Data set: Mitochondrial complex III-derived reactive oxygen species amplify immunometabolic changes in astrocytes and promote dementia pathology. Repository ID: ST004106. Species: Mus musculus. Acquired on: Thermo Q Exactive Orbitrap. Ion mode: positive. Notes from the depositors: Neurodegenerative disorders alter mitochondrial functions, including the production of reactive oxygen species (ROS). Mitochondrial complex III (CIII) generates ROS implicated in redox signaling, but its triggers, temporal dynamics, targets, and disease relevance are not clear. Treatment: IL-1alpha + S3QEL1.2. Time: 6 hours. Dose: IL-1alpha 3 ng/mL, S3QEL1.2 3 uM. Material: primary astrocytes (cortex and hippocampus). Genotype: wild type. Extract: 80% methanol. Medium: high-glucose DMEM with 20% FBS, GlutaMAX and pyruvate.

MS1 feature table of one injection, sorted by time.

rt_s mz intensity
715 302.063 1.3e5
715 343.011 1.2e5
715 325.092 1.2e5
715 299.121 1.0e5
715 282.034 9.3e4
715 261.120 7.2e4
715 391.101 6.8e4
715 290.145 6.5e4
715 149.080 6.2e4
715 477.042 6.1e4
715 216.066 5.9e4
715 322.025 5.5e4
715 284.086 5.4e4
715 138.066 4.0e4
715 265.043 3.9e4
715 120.090 3.8e4
717 234.077 5.1e5
717 105.042 3.9e5
717 262.103 3.3e5
717 219.134 2.6e5
717 178.071 2.2e5
717 424.064 2.0e5
717 336.021 1.7e5
717 86.060 1.6e5
717 344.058 1.1e5
717 250.051 1.0e5
717 185.990 9.8e4
717 401.071 8.9e4
717 455.058 7.4e4
717 259.128 7.1e4
717 449.109 7.0e4
717 296.153 6.2e4
717 118.090 6.1e4
717 289.161 5.7e4
717 383.115 5.5e4
717 191.139 5.1e4
717 446.046 4.2e4
717 133.097 3.6e4
717 466.020 3.2e4
717 306.058 3.2e4
